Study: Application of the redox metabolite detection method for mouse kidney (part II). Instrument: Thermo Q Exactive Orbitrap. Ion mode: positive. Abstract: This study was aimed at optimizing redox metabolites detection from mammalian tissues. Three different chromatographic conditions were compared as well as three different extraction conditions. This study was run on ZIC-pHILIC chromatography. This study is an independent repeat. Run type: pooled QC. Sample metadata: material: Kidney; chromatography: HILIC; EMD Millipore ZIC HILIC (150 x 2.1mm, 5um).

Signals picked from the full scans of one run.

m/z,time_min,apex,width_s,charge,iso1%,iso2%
213.160,5.98,1.3e5,109,-,-,-
218.113,5.98,1.1e5,16,-,-,-
472.124,5.98,9.8e4,18,-,-,-
106.086,5.98,9.3e4,27,-,-,-
127.073,6.00,2.0e5,19,-,-,-
409.184,6.00,1.2e5,181,-,-,-
119.035,6.00,1.2e5,16,-,-,-
234.185,6.00,1.0e5,12,-,-,-
256.263,6.00,9.0e4,31,-,-,-
174.113,6.00,7.1e4,43,-,-,-
240.142,6.02,1.5e5,245,-,-,-
205.086,6.02,8.5e4,70,-,-,-
91.769,6.02,8.4e4,21,-,-,-
177.149,6.05,9.9e4,115,-,-,-
127.075,6.05,9.7e4,15,-,-,-
104.053,6.07,1.9e5,18,-,-,-
191.175,6.07,1.3e5,18,-,-,-
157.122,6.07,1.2e5,121,-,-,-
200.184,6.07,1.1e5,295,-,-,-
101.060,6.07,1.1e5,24,-,-,-
758.221,6.07,8.1e4,18,-,-,-
257.147,6.10,1.9e5,12,-,-,-
140.068,6.10,1.4e5,22,-,-,-
322.295,6.10,1.1e5,149,-,-,-
153.091,6.10,1.1e5,13,-,-,-
192.168,6.10,1.0e5,319,-,-,-
481.004,6.10,6.5e4,18,-,-,-
163.075,6.12,2.3e5,189,-,-,-
176.139,6.12,1.6e5,24,-,-,-
215.158,6.12,9.9e4,239,-,-,-
249.102,6.12,9.3e4,52,-,-,-
172.060,6.15,1.6e5,19,-,-,-
234.145,6.15,1.6e5,15,-,-,-
325.143,6.15,1.6e5,175,-,-,-
473.178,6.15,1.5e5,15,-,-,-
194.022,6.15,8.0e4,10,-,-,-
488.359,6.15,7.5e4,63,-,-,-
74.060,6.15,5.8e4,18,-,-,-
118.072,6.17,3.1e5,16,-,-,-
118.102,6.17,3.0e5,10,-,-,-
211.069,6.17,2.6e5,13,-,-,-
218.139,6.17,1.4e5,28,-,-,-
261.242,6.17,1.2e5,150,-,-,-
113.060,6.17,1.1e5,30,-,-,-
249.061,6.17,1.1e5,15,-,-,-
489.398,6.17,1.0e5,124,-,-,-
760.585,6.17,9.7e4,16,-,-,-
415.212,6.17,7.5e4,24,-,-,-
256.263,6.17,6.3e4,155,-,-,-
139.123,6.20,1.3e5,43,-,-,-
239.149,6.20,9.3e4,40,-,-,-
322.910,6.20,9.1e4,93,-,-,-
332.280,6.20,6.2e4,55,-,-,-
336.311,6.20,5.2e4,43,-,-,-
506.054,6.22,2.2e5,18,-,-,-
387.176,6.22,1.7e5,16,-,-,-
359.145,6.22,1.6e5,21,-,-,-
482.406,6.22,8.1e4,13,-,-,-
243.053,6.22,8.0e4,15,-,-,-
357.283,6.22,6.7e4,72,-,-,-
211.181,6.22,5.8e4,27,-,-,-
308.279,6.22,5.8e4,48,-,-,-
867.191,6.22,5.3e4,12,-,-,-
102.055,6.25,1.1e5,25,-,-,-
904.829,6.25,1.0e5,9,-,-,-
233.003,6.25,8.9e4,16,-,-,-
227.079,6.25,7.7e4,19,-,-,-
234.185,6.25,7.4e4,158,-,-,-
371.102,6.25,5.8e4,94,-,-,-
396.916,6.25,5.6e4,94,-,-,-
465.377,6.25,5.5e4,63,-,-,-
173.154,6.27,5.7e4,96,-,-,-
146.081,6.27,5.4e4,34,-,-,-
162.113,6.27,5.0e4,33,-,-,-
225.196,6.27,4.8e4,100,-,-,-
403.305,6.27,4.2e4,42,-,-,-
107.070,6.27,4.0e4,78,-,-,-
278.269,6.30,7.9e4,154,-,-,-
129.139,6.30,7.2e4,31,-,-,-
238.180,6.30,6.4e4,112,-,-,-
503.040,6.30,6.0e4,9,-,-,-
217.191,6.30,5.1e4,39,-,-,-
248.008,6.30,4.7e4,60,-,-,-
355.116,6.30,4.2e4,27,-,-,-
157.086,6.30,4.2e4,9,-,-,-
252.123,6.30,3.9e4,19,-,-,-
142.123,6.32,8.3e4,46,-,-,-
244.933,6.32,8.1e4,84,-,-,-
492.405,6.32,7.0e4,49,-,-,-
161.092,6.32,5.8e4,18,-,-,-
358.980,6.32,5.8e4,10,-,-,-
262.144,6.32,5.0e4,16,-,-,-
759.222,6.32,3.4e4,19,-,-,-
339.059,6.35,2.7e5,19,-,-,-
316.176,6.35,1.0e5,19,-,-,-
361.016,6.35,6.6e4,12,-,-,-
180.102,6.35,6.0e4,84,-,-,-
876.801,6.35,5.8e4,28,-,-,-
185.154,6.35,5.7e4,97,-,-,-
286.140,6.35,4.3e4,12,-,-,-
424.363,6.35,3.7e4,13,-,-,-
288.196,6.35,3.0e4,7,-,-,-
203.103,6.37,1.9e5,18,-,-,-
437.346,6.37,5.1e4,106,-,-,-
201.087,6.37,5.0e4,21,-,-,-
147.076,6.37,4.9e4,16,-,-,-
376.060,6.37,3.5e4,16,-,-,-
256.175,6.37,3.2e4,28,-,-,-
176.128,6.40,8.9e4,22,-,-,-
236.998,6.40,6.4e4,34,-,-,-
201.160,6.42,4.1e4,9,-,-,-
203.139,6.42,3.7e4,13,-,-,-
131.086,6.42,3.6e4,9,-,-,-
111.055,6.45,4.3e4,18,-,-,-
340.062,6.45,4.1e4,12,-,-,-
344.892,6.45,3.5e4,12,-,-,-
100.024,6.45,3.5e4,8,-,-,-
119.016,6.47,1.5e5,21,-,-,-
131.162,6.47,1.3e5,61,-,-,-
128.071,6.47,4.1e4,63,-,-,-
138.091,6.47,3.7e4,9,-,-,-
198.087,6.47,3.3e4,15,-,-,-
286.996,6.50,5.0e4,13,-,-,-
173.042,6.50,4.3e4,15,-,-,-
334.974,6.50,4.2e4,12,-,-,-
220.182,6.50,3.2e4,12,-,-,-
209.019,6.52,3.0e5,18,-,-,-
231.000,6.52,1.6e5,16,-,-,-
423.198,6.52,1.3e5,25,-,-,-
232.094,6.52,1.1e5,18,-,-,-
284.149,6.52,4.9e4,13,-,-,-
212.104,6.52,4.7e4,15,-,-,-
493.350,6.52,4.7e4,60,-,-,-
240.096,6.52,4.3e4,21,-,-,-
704.578,6.52,4.1e4,21,-,-,-
838.164,6.52,4.1e4,12,-,-,-
492.455,6.52,4.1e4,15,-,-,-
539.164,6.52,3.7e4,18,-,-,-
123.080,6.52,3.4e4,13,-,-,-
173.137,6.52,3.4e4,13,-,-,-
186.076,6.55,2.0e5,28,-,-,-
267.155,6.55,2.0e5,22,-,-,-
112.051,6.55,1.3e5,22,-,-,-
266.075,6.55,1.0e5,18,-,-,-
260.053,6.55,9.8e4,21,-,-,-
199.064,6.55,5.2e4,18,-,-,-
289.176,6.55,5.1e4,10,-,-,-
230.175,6.55,5.0e4,100,-,-,-
473.321,6.55,4.9e4,46,-,-,-
229.086,6.55,4.4e4,12,-,-,-
336.105,6.55,3.8e4,34,-,-,-
422.338,6.55,3.7e4,54,-,-,-
244.093,6.57,2.8e5,19,-,-,-
191.103,6.57,1.7e5,22,-,-,-
508.276,6.57,1.3e5,16,1,37,-
364.137,6.57,5.2e4,58,-,-,-
177.055,6.57,5.1e4,97,-,-,-
394.353,6.57,4.8e4,48,-,-,-
193.159,6.57,4.1e4,28,-,-,-
224.186,6.57,3.7e4,76,-,-,-
573.492,6.57,3.7e4,13,-,-,-
159.076,6.60,1.1e5,22,-,-,-
318.166,6.60,7.4e4,19,-,-,-
141.066,6.60,6.8e4,25,-,-,-
159.065,6.60,3.9e4,30,-,-,-
200.017,6.60,3.7e4,7,-,-,-
298.347,6.60,3.3e4,10,-,-,-
195.061,6.62,1.3e5,25,-,-,-
285.200,6.62,4.9e4,67,-,-,-
126.055,6.62,3.7e4,9,-,-,-
157.086,6.62,3.4e4,12,-,-,-
194.154,6.62,3.3e4,25,-,-,-
117.960,6.62,3.0e4,15,-,-,-
295.129,6.65,1.5e5,24,-,-,-
275.160,6.65,8.0e4,15,-,-,-
205.090,6.65,7.2e4,19,-,-,-
322.187,6.65,5.9e4,19,-,-,-
340.972,6.65,5.2e4,31,-,-,-
256.129,6.65,4.9e4,13,-,-,-
138.091,6.65,4.5e4,30,-,-,-
186.185,6.65,4.2e4,90,-,-,-
360.978,6.65,3.8e4,12,-,-,-
451.007,6.65,3.4e4,9,-,-,-
174.998,6.67,2.0e5,24,-,-,-
229.155,6.67,1.0e5,22,-,-,-
196.980,6.67,6.4e4,33,-,-,-
283.127,6.67,4.7e4,13,-,-,-
178.035,6.70,7.7e4,66,-,-,-
187.108,6.70,7.4e4,27,-,-,-
125.060,6.70,4.1e4,9,-,-,-
159.157,6.70,3.7e4,13,-,-,-
312.362,6.70,3.4e4,12,-,-,-
126.066,6.70,3.2e4,28,-,-,-
419.069,6.70,3.2e4,13,-,-,-
198.099,6.72,4.7e4,18,-,-,-
217.068,6.72,4.7e4,19,-,-,-
685.204,6.72,4.7e4,55,-,-,-
201.160,6.72,3.6e4,25,-,-,-
224.113,6.75,1.0e5,37,-,-,-
218.987,6.75,5.9e4,22,-,-,-
160.024,6.75,5.2e4,31,-,-,-
182.048,6.75,4.9e4,12,-,-,-
245.161,6.75,4.4e4,15,-,-,-
156.102,6.75,3.6e4,75,-,-,-
220.178,6.77,4.0e4,55,-,-,-
759.223,6.77,3.8e4,34,-,-,-
209.165,6.77,3.1e4,22,-,-,-
266.915,6.77,3.0e4,12,-,-,-
197.005,6.80,1.6e5,19,-,-,-
400.888,6.80,7.1e4,87,-,-,-
190.013,6.80,4.4e4,15,-,-,-
220.118,6.80,4.1e4,22,-,-,-
235.206,6.80,3.3e4,24,-,-,-
194.048,6.82,3.4e5,36,-,-,-
153.041,6.82,1.7e5,21,-,-,-
267.059,6.82,1.5e5,18,-,-,-
204.134,6.82,1.5e5,19,-,-,-
301.151,6.82,1.4e5,21,-,-,-
168.946,6.82,5.9e4,88,-,-,-
252.123,6.82,3.7e4,28,-,-,-
121.101,6.82,3.4e4,31,-,-,-
148.097,6.85,2.8e5,21,-,-,-
282.120,6.85,2.2e5,22,-,-,-
187.058,6.85,1.2e5,16,-,-,-
190.997,6.85,5.2e4,10,-,-,-
246.095,6.85,4.3e4,37,-,-,-
181.122,6.85,4.0e4,45,-,-,-
318.154,6.85,3.7e4,24,-,-,-
117.960,6.85,3.5e4,7,-,-,-
189.074,6.85,3.5e4,13,-,-,-
188.128,6.87,1.6e5,24,-,-,-
211.169,6.87,5.8e4,97,-,-,-
302.160,6.87,5.0e4,22,-,-,-
217.107,6.87,4.3e4,46,-,-,-
220.199,6.87,4.2e4,12,-,-,-
131.086,6.87,3.8e4,19,-,-,-
288.195,6.87,3.5e4,18,-,-,-
176.992,6.90,1.9e5,19,-,-,-
170.083,6.90,6.6e4,19,-,-,-
173.056,6.90,4.6e4,30,-,-,-
127.050,6.92,2.9e5,19,-,-,-
175.071,6.92,1.2e5,19,-,-,-
158.045,6.92,7.3e4,13,-,-,-
217.118,6.92,6.5e4,34,-,-,-
298.347,6.92,3.7e4,7,-,-,-
244.111,6.92,3.7e4,13,-,-,-
145.122,6.92,3.5e4,28,-,-,-
198.974,6.95,2.1e5,19,-,-,-
160.097,6.95,1.5e5,22,-,-,-
170.085,6.95,1.4e5,15,-,-,-
280.150,6.95,9.5e4,24,-,-,-
304.103,6.95,6.0e4,16,-,-,-
168.123,6.95,5.2e4,96,-,-,-
235.092,6.95,4.7e4,16,-,-,-
200.068,6.95,4.5e4,12,-,-,-
199.069,6.95,3.4e4,10,-,-,-
172.037,6.97,1.1e5,19,-,-,-
273.048,6.97,9.8e4,21,-,-,-
256.175,6.97,3.1e4,12,-,-,-
257.074,7.00,3.2e5,21,1,11,-
481.059,7.00,9.8e4,22,-,-,-
105.074,7.00,6.9e4,25,-,-,-
304.900,7.00,4.0e4,54,-,-,-
137.096,7.00,3.1e4,10,-,-,-
226.159,7.02,5.2e4,102,-,-,-
197.053,7.02,4.2e4,13,-,-,-
198.124,7.02,3.9e4,18,-,-,-
188.054,7.02,3.8e4,13,-,-,-
126.055,7.02,3.6e4,24,-,-,-
395.097,7.05,5.1e4,10,-,-,-
506.054,7.05,4.6e4,12,-,-,-
202.043,7.05,4.6e4,13,-,-,-
448.350,7.05,4.2e4,34,-,-,-
109.076,7.05,3.7e4,13,-,-,-
195.088,7.05,3.4e4,58,-,-,-
225.149,7.05,3.1e4,9,-,-,-
267.039,7.07,1.8e5,18,-,-,-
192.074,7.07,1.8e5,18,-,-,-
144.927,7.07,1.0e5,93,-,-,-
230.140,7.07,8.3e4,91,-,-,-
168.066,7.07,5.0e4,46,-,-,-
129.102,7.07,4.5e4,28,-,-,-
221.074,7.07,4.1e4,18,-,-,-
96.068,7.07,4.1e4,15,-,-,-
234.149,7.07,4.1e4,28,-,-,-
187.144,7.07,3.3e4,39,-,-,-
223.097,7.07,3.2e4,39,-,-,-
166.072,7.10,3.1e5,25,-,-,-
171.090,7.10,2.8e5,18,-,-,-
124.100,7.10,2.7e5,18,-,-,-
177.087,7.10,2.4e5,21,-,-,-
350.977,7.10,2.4e5,19,-,-,-
494.090,7.10,1.7e5,22,1,33,-
616.177,7.10,1.6e5,131,1,41,-
176.092,7.10,1.5e5,16,-,-,-
217.155,7.10,9.5e4,21,-,-,-
126.103,7.10,6.2e4,25,-,-,-
403.306,7.10,5.1e4,22,-,-,-
332.171,7.10,5.1e4,19,-,-,-
205.047,7.10,4.4e4,30,-,-,-
118.082,7.10,4.2e4,9,-,-,-
447.397,7.10,3.6e4,25,-,-,-
160.133,7.10,3.5e4,30,-,-,-
209.165,7.10,3.4e4,37,-,-,-
220.182,7.10,3.1e4,19,-,-,-
162.050,7.12,6.5e4,18,-,-,-
170.033,7.12,3.9e4,13,-,-,-
217.191,7.12,3.2e4,15,-,-,-
216.123,7.15,7.7e4,43,-,-,-
269.034,7.15,6.9e4,21,-,-,-
288.203,7.17,1.1e5,25,-,-,-
486.989,7.17,6.1e4,19,-,-,-
308.134,7.17,5.5e4,24,-,-,-
230.006,7.17,5.0e4,64,-,-,-
492.997,7.20,2.0e5,22,-,-,-
808.147,7.20,2.0e5,16,1,31,-
227.114,7.20,1.1e5,19,-,-,-
457.112,7.20,9.1e4,18,-,-,-
514.979,7.20,6.5e4,28,-,-,-
452.031,7.20,4.8e4,18,-,-,-
280.121,7.20,3.9e4,10,-,-,-
260.197,7.20,3.8e4,7,-,-,-
181.159,7.20,3.2e4,15,-,-,-
336.311,7.20,3.2e4,33,-,-,-
830.129,7.22,6.0e4,16,-,-,-
362.210,7.22,3.5e4,19,-,-,-
159.157,7.22,3.3e4,13,-,-,-
322.055,7.25,2.8e5,21,-,-,-
439.102,7.25,2.1e5,18,1,22,-
251.070,7.25,1.9e5,73,-,-,-
234.043,7.25,1.7e5,64,-,-,-
263.076,7.25,1.5e5,24,-,-,-
348.070,7.25,1.4e5,21,-,-,-
266.076,7.25,1.0e5,16,-,-,-
100.024,7.25,4.0e4,63,-,-,-
218.139,7.25,3.9e4,19,-,-,-
482.406,7.25,3.8e4,18,-,-,-
145.122,7.25,3.7e4,33,-,-,-
87.351,7.25,3.3e4,6,-,-,-
205.101,7.25,3.2e4,9,-,-,-
257.124,7.27,7.1e4,31,-,-,-
187.108,7.27,5.6e4,21,-,-,-
310.176,7.27,4.8e4,25,-,-,-
154.086,7.27,4.5e4,93,-,-,-
176.128,7.27,4.2e4,12,-,-,-
230.027,7.30,2.0e5,24,-,-,-
150.998,7.30,5.5e4,16,-,-,-
159.065,7.30,4.5e4,43,-,-,-
332.186,7.30,3.6e4,12,-,-,-
117.960,7.30,3.4e4,16,-,-,-
225.072,7.32,2.9e5,24,-,-,-
885.136,7.32,2.2e5,16,1,34,-
208.045,7.32,1.5e5,27,-,-,-
240.109,7.32,1.5e5,24,-,-,-
190.035,7.32,1.5e5,22,-,-,-
116.066,7.32,6.6e4,15,-,-,-
206.102,7.32,4.4e4,12,-,-,-
242.125,7.32,3.4e4,13,-,-,-
192.123,7.35,2.5e5,18,-,-,-
206.045,7.35,1.5e5,21,-,-,-
253.103,7.35,1.2e5,22,-,-,-
416.147,7.35,1.0e5,16,-,-,-
182.190,7.35,8.4e4,78,-,-,-
303.082,7.35,5.0e4,9,-,-,-
74.099,7.35,4.1e4,15,-,-,-
144.029,7.35,3.6e4,16,-,-,-
685.204,7.35,3.6e4,9,-,-,-
907.115,7.35,3.2e4,10,-,-,-
155.154,7.37,3.2e4,13,-,-,-
116.075,7.40,1.1e5,15,-,-,-
121.081,7.40,7.0e4,18,-,-,-
225.087,7.40,5.2e4,21,-,-,-
248.008,7.40,3.8e4,28,-,-,-
70.065,7.42,3.2e5,16,-,-,-
90.091,7.42,1.1e5,33,-,-,-
116.066,7.42,9.2e4,13,-,-,-
116.074,7.42,7.6e4,13,-,-,-
287.222,7.42,6.5e4,103,-,-,-
117.068,7.42,6.2e4,10,-,-,-
162.929,7.42,5.9e4,84,-,-,-
75.076,7.42,5.0e4,12,-,-,-
156.029,7.42,4.4e4,28,-,-,-
160.035,7.42,3.8e4,7,-,-,-
96.957,7.42,3.7e4,25,-,-,-
175.112,7.42,3.2e4,7,-,-,-
155.043,7.45,3.3e5,18,-,-,-
304.150,7.45,1.2e5,21,-,-,-
578.065,7.45,1.1e5,16,-,-,-
291.105,7.45,1.1e5,16,-,-,-
330.141,7.45,8.4e4,21,-,-,-
226.045,7.45,8.3e4,18,-,-,-
90.055,7.45,8.2e4,18,-,-,-
588.111,7.45,6.4e4,16,-,-,-
178.119,7.45,5.9e4,13,-,-,-
600.047,7.45,5.5e4,7,-,-,-
248.027,7.45,4.7e4,12,-,-,-
293.136,7.45,4.4e4,25,-,-,-
111.117,7.45,3.6e4,9,-,-,-
123.044,7.47,1.4e5,19,-,-,-
147.044,7.47,7.0e4,18,-,-,-
